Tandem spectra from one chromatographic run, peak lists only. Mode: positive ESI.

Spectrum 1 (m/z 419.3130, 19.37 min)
mz,intensity
171.1143,100
159.1142,86
169.0989,63
155.0798,54
173.1310,52
187.1433,52
183.1143,50
145.0994,43
161.1294,42
157.0949,40
197.1312,39
185.1323,34
147.1138,33
143.0848,32
156.0887,32
207.1188,32
223.1481,31
170.1059,30
194.0932,30
209.1249,29
131.0833,28
239.1778,27
199.1454,27
225.1591,26
181.0967,26
211.1486,26
158.1047,26
142.0773,24

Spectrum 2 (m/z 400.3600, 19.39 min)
mz,intensity
311.2890,100
197.1294,48
169.0963,39
141.0669,32
183.1144,26
152.0623,22
168.0853,21
154.0732,20
165.0696,18
181.0985,17
206.1051,17
167.0831,16
159.1164,15
221.1272,13
155.0708,13
153.0624,12
182.1057,12
179.0785,12
217.0988,11
183.1063,11
213.0004,11
221.1394,11
312.2877,11
155.0821,11
219.1117,11
312.3032,11
243.1112,10
303.2106,10

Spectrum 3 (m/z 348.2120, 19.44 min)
mz,intensity
145.0990,100
142.0753,47
141.0679,19
143.0829,17
157.1003,16
157.0918,10
146.1026,7
129.0653,5
128.0640,5
158.1020,5
141.0751,4

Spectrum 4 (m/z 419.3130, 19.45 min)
mz,intensity
153.0671,100
181.0961,66
155.0806,64
142.0758,63
169.0976,62
156.0889,58
195.1133,57
179.0825,56
165.0661,55
157.0971,54
183.1159,44
193.0987,42
167.0850,40
168.0881,36
207.1166,35
170.1053,33
166.0737,32
143.0840,29
152.0589,26
206.1057,25
208.1190,23
167.0779,22
154.0739,21
141.0650,21
209.1316,21
210.1187,20
141.0727,18
143.0734,18

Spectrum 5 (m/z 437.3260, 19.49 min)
mz,intensity
159.1134,100
173.1293,77
171.1144,65
161.1297,57
187.1458,54
147.1145,50
157.0987,48
185.1279,47
201.1619,39
169.0978,38
197.1290,36
211.1466,33
227.1788,31
239.1753,30
199.1469,30
215.1770,30
241.1932,28
175.1453,27
189.1622,27
145.0996,26
183.1144,25
203.1751,22
213.1601,21
143.0828,21
172.1165,21
263.1963,21
391.3333,21
209.1303,20

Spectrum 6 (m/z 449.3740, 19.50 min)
mz,intensity
377.2939,100
378.2991,74
379.2989,10
363.2758,10
306.2089,4

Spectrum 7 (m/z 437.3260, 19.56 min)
mz,intensity
159.1154,100
157.0986,87
173.1294,86
145.0989,83
175.1438,70
201.1603,68
161.1306,60
185.1310,57
215.1761,54
213.1622,54
171.1097,52
203.1760,50
187.1446,50
147.1140,45
171.1176,43
199.1479,37
225.1606,37
279.2078,36
169.0949,34
189.1573,34
143.0845,33
227.1710,33
183.1143,31
281.2215,29
253.1876,26
209.1319,25
197.1245,23
217.1882,23

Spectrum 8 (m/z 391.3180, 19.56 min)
mz,intensity
157.0993,100
169.0983,100
171.1140,89
145.0992,74
155.0831,58
141.0663,55
183.1096,53
143.0835,48
159.1122,47
211.1444,42
187.1439,41
173.1268,40
171.1348,39
195.1090,38
156.0878,35
142.0736,34
161.1295,31
145.0892,30
199.1470,30
193.1017,29
181.0963,29
185.1294,28
129.0666,25
144.0911,25
265.1869,24
170.1087,24
197.1278,24
155.0895,24

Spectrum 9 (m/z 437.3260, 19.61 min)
mz,intensity
159.1142,100
161.1295,95
173.1302,91
145.0979,81
187.1471,76
171.1154,74
175.1477,72
213.1616,60
157.0978,59
189.1595,58
215.1756,57
147.1149,56
169.0987,55
201.1608,54
199.1456,50
185.1295,42
225.1603,40
183.1162,40
203.1764,38
211.1466,37
227.1746,37
241.1938,36
239.1771,33
197.1313,32
267.2060,29
281.2232,28
195.1109,26
251.1756,25

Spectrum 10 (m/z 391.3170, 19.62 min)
mz,intensity
157.0977,100
159.1158,69
145.0980,61
143.0831,60
171.1135,58
169.0986,46
155.0826,45
141.0668,36
195.1125,35
181.0990,35
142.0734,35
156.0908,34
183.1180,33
165.0693,31
199.1456,30
185.1289,28
223.1462,26
211.1438,23
187.1477,20
197.1264,20
173.1280,20
168.0881,19
173.1349,19
197.1340,17
172.1172,17
128.0605,17
265.1886,17
158.1082,16

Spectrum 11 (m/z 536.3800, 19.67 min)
mz,intensity
282.2755,100
177.1106,38
171.1339,26
310.3073,25
283.2802,21
254.2415,16
281.2901,14
133.0846,13
178.1124,10
147.1148,10
159.0746,8
453.1456,8
169.1061,8
311.3128,8
216.0605,8
254.2559,8
263.1059,8
251.1428,8
241.0498,8
185.0987,7
463.3972,7
142.1118,7
197.1251,7
155.0933,7
379.2266,6
194.0678,6
326.2166,6
484.3339,6

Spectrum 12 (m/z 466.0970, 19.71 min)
mz,intensity
466.1102,100
466.1688,1

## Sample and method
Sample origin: Swietenia macrophylla
Acquired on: Xevo G2-S QTof
Method: UPLC Xevo G2-S QTof, ESI positive, DDA, BEH C18
Extract: dichloromethane extract, C18 SPE cleaned
Material: leaves
Project: Propagating annotations of molecular networks using isolated standard: The case study of the Swietenia macrophylla
Repository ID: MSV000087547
